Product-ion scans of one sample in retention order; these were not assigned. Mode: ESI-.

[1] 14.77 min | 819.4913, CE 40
strong (>30%): 116.9286
weak (<5%): 99.9259 305.5814

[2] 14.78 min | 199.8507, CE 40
strong (>30%): 99.9256 199.8514
medium (5-30%): 99.8732 162.8379

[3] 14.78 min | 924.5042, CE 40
strong (>30%): 116.9286
weak (<5%): 99.9255

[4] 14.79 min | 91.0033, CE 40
strong (>30%): 57.6625 58.5309 65.0138

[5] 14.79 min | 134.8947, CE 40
strong (>30%): 134.8946
medium (5-30%): 99.9257

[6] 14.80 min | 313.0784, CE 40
strong (>30%): 74.9904 91.0217 93.0010
medium (5-30%): 59.9666 92.0798 176.1726

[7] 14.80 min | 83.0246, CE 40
strong (>30%): 83.0247
weak (<5%): 66.9586 68.0010

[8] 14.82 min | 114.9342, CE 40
strong (>30%): 97.9311 114.9342

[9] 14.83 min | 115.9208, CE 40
strong (>30%): 99.9258
medium (5-30%): 97.9312

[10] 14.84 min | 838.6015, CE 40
strong (>30%): 61.9713 78.9588 184.1375 303.2336 341.7872 664.8134 778.5740

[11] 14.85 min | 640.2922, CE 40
strong (>30%): 116.9286
medium (5-30%): 99.9255

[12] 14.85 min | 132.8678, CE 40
strong (>30%): 132.8679
weak (<5%): 65.0139 67.0295 71.0212 92.0250 97.9311 106.0405

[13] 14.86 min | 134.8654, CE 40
strong (>30%): 134.8657
medium (5-30%): 99.9257

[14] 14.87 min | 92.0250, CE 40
strong (>30%): 65.0139 92.0250

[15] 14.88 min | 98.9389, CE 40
strong (>30%): 98.9390
weak (<5%): 54.0425 78.9588

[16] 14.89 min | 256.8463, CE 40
strong (>30%): 116.9286
medium (5-30%): 99.9258

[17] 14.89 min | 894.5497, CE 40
strong (>30%): 112.9857
medium (5-30%): 69.9829 92.0807 170.8558 251.0094 597.4507

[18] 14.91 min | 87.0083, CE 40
strong (>30%): 87.0084
medium (5-30%): 64.1518 70.6465

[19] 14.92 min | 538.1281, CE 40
strong (>30%): 99.9258 118.9245
medium (5-30%): 96.9657 192.1202 389.4407

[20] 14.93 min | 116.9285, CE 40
strong (>30%): 99.9258 116.9286
weak (<5%): 100.9261

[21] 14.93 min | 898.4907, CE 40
strong (>30%): 116.9286
medium (5-30%): 99.9259

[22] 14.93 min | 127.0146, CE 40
strong (>30%): 56.5327

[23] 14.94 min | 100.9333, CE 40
strong (>30%): 100.9334
weak (<5%): 83.9303

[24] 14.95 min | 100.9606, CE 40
strong (>30%): 100.9608
medium (5-30%): 83.9302

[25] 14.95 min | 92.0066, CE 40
strong (>30%): 65.0139

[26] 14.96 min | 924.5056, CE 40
strong (>30%): 116.9286
medium (5-30%): 99.9258

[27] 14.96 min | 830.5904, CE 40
strong (>30%): 78.9586 279.2348 283.2663 770.5610
medium (5-30%): 192.8155 281.2481 499.7701

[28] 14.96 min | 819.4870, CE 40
strong (>30%): 116.9287
weak (<5%): 89.8808 99.9258 237.1462 259.0163 386.9956 387.1409 403.1461 457.4459 572.8653 722.8752 768.5676

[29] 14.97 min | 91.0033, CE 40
strong (>30%): 65.0140
medium (5-30%): 56.6061 88.4791

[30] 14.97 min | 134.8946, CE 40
strong (>30%): 134.8946
medium (5-30%): 99.9257

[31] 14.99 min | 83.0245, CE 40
strong (>30%): 83.0247
weak (<5%): 68.0007

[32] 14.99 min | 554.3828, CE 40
strong (>30%): 78.9584 494.3646
medium (5-30%): 76.0838 99.9254 166.1460 183.1697 231.0868 350.3913

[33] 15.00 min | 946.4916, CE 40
strong (>30%): 116.9287
medium (5-30%): 99.9254
weak (<5%): 370.8743 882.5364

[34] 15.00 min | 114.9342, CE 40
strong (>30%): 97.9311 114.9342

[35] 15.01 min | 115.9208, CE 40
strong (>30%): 99.9258
medium (5-30%): 97.9311

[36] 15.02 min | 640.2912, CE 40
strong (>30%): 116.9286
weak (<5%): 227.2408 546.7334

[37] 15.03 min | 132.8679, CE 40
strong (>30%): 132.8680
weak (<5%): 65.0139 72.9947 97.9316

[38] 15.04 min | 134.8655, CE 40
strong (>30%): 99.9256 134.8658

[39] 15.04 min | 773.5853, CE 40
strong (>30%): 78.9586
medium (5-30%): 168.0432 713.5570
weak (<5%): 200.1178 360.8138 371.2676

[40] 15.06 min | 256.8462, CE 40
strong (>30%): 116.9286
medium (5-30%): 99.9259

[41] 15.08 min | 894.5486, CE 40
strong (>30%): 112.9857
medium (5-30%): 92.0881 100.9190 105.0117 233.7961 862.9639

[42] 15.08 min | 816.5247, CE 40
strong (>30%): 78.9588 255.2334 279.2324 303.2337 766.5374
medium (5-30%): 112.9979 139.9644 144.9597 161.9549 396.6838

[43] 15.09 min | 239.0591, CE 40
strong (>30%): 223.0291
medium (5-30%): 74.9904 91.0218 93.0010 149.0096
weak (<5%): 116.9286 153.0000 175.8437 206.9985 209.7519

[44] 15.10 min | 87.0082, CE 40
strong (>30%): 87.0085
medium (5-30%): 61.9541 75.9242 76.9717

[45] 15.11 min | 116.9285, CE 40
strong (>30%): 99.9258 116.9286

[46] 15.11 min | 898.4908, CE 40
strong (>30%): 116.9286
medium (5-30%): 99.9260

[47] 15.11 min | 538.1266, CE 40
strong (>30%): 99.9258
medium (5-30%): 54.0681 105.9880 118.9241 131.0507 285.7025

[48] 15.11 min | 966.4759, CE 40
strong (>30%): 116.9285
weak (<5%): 74.7976 114.0085 211.1301 418.5783

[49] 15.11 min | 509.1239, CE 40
strong (>30%): 99.9255
medium (5-30%): 79.9575 173.9442 177.9032 205.1063 509.1247

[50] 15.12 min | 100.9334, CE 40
strong (>30%): 100.9334
weak (<5%): 83.9304

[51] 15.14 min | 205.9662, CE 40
strong (>30%): 92.0881 99.9257 106.0411
medium (5-30%): 75.9555 99.9315 193.1943

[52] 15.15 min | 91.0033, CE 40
strong (>30%): 65.0139
medium (5-30%): 88.0334

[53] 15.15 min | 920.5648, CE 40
strong (>30%): 112.9856 116.9291
medium (5-30%): 276.8533 285.8738 311.3118 362.2943 772.2552

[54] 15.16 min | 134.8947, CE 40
strong (>30%): 134.8946
medium (5-30%): 99.9257

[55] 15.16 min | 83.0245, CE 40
strong (>30%): 83.0247
weak (<5%): 66.9586 68.0011 72.0402

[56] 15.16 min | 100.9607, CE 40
strong (>30%): 100.9608
medium (5-30%): 83.9304

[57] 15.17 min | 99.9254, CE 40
strong (>30%): 99.9258
medium (5-30%): 97.9309
weak (<5%): 76.0335 83.9304

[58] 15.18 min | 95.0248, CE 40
strong (>30%): 68.0136 79.9573 95.0252
medium (5-30%): 50.0643 57.9862 92.0809

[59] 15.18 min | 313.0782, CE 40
strong (>30%): 74.9903 91.0217 93.0013
medium (5-30%): 115.9206 116.9280 244.7994 261.9706

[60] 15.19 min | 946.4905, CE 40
strong (>30%): 116.9285
medium (5-30%): 92.0882 99.9259
weak (<5%): 129.8248 155.1803 161.0067 239.2294 249.1760 281.9967 582.8118

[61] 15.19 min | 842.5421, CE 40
strong (>30%): 82.8745 91.1228 256.1750 303.2338 351.8642 622.9560

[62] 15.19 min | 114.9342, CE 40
strong (>30%): 97.9311 114.9342
weak (<5%): 68.9952

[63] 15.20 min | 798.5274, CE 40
strong (>30%): 92.0872 227.2017 303.2342
medium (5-30%): 78.9586 270.9421 488.7664 522.2685 641.0865

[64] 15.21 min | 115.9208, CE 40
strong (>30%): 99.9258
medium (5-30%): 97.9312

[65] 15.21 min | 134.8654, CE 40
strong (>30%): 99.9257 134.8657

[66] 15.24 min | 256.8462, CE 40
strong (>30%): 116.9286
medium (5-30%): 99.9258
weak (<5%): 117.9285

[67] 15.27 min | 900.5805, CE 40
strong (>30%): 116.9287
medium (5-30%): 117.9292 118.9266 303.2354
weak (<5%): 92.0873 99.9255 840.5538

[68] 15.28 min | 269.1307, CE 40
strong (>30%): 62.9635
medium (5-30%): 160.9726 181.8023 240.9682 269.1305

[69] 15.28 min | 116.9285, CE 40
strong (>30%): 99.9258 116.9286
weak (<5%): 100.9257

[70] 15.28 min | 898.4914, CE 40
strong (>30%): 116.9286
medium (5-30%): 99.9258

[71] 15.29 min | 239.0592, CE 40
strong (>30%): 223.0291
medium (5-30%): 74.9904 91.0219 93.0013 149.0097
weak (<5%): 115.9211 116.9286

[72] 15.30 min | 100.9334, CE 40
strong (>30%): 100.9334
weak (<5%): 83.9304

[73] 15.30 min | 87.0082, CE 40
strong (>30%): 87.0085
medium (5-30%): 51.6166 57.4617 61.2264 64.6042 76.2680

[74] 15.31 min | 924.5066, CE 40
strong (>30%): 116.9286
medium (5-30%): 99.9258

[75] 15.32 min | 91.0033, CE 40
strong (>30%): 65.0139
medium (5-30%): 66.3875 67.4802 70.2132

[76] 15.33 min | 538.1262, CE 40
strong (>30%): 99.9258
medium (5-30%): 71.0709 91.0001 118.9241 121.1082 121.9278 218.2258 231.0203 318.3181 321.2901 379.0961

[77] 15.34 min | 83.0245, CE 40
strong (>30%): 83.0247
weak (<5%): 66.9587 68.0010

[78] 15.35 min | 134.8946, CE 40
strong (>30%): 134.8946
medium (5-30%): 99.9257

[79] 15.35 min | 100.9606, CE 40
strong (>30%): 100.9608
weak (<5%): 83.9304

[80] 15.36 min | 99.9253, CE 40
strong (>30%): 99.9258
medium (5-30%): 97.9310
weak (<5%): 83.9307

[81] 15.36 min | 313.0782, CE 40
strong (>30%): 74.9902 91.0218 93.0011
medium (5-30%): 100.9330
weak (<5%): 200.8352

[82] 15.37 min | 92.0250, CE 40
strong (>30%): 65.0139 92.0250

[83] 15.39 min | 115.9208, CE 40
strong (>30%): 99.9258
medium (5-30%): 97.9311

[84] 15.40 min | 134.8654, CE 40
strong (>30%): 99.9257 134.8657

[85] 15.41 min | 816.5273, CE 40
strong (>30%): 78.9588 116.9287 255.2330 279.2343 303.2320
medium (5-30%): 137.9557 167.2185 177.8525 180.7892 506.1581 587.9170 766.5496

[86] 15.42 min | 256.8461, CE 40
strong (>30%): 116.9287
medium (5-30%): 99.9258

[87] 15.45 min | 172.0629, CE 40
strong (>30%): 99.9258 114.9339 128.8809 134.8652 136.8632
medium (5-30%): 76.0246 97.9311 115.9206 127.8735 130.0412

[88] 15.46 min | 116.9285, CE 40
strong (>30%): 99.9258 116.9286

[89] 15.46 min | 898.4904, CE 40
strong (>30%): 116.9286
medium (5-30%): 99.9257

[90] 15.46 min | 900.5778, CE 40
strong (>30%): 116.9286
medium (5-30%): 99.9258 117.9289 118.9267 303.2320 329.2489 840.5534
weak (<5%): 78.9588 79.9751 111.9685 694.0685 718.1404

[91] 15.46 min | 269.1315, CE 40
strong (>30%): 62.9636
medium (5-30%): 87.5035 92.3857 112.3526 209.4964 269.1321

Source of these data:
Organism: Canis lupus familiaris
Instrument: Thermo Q Exactive Orbitrap
Material: serum
Run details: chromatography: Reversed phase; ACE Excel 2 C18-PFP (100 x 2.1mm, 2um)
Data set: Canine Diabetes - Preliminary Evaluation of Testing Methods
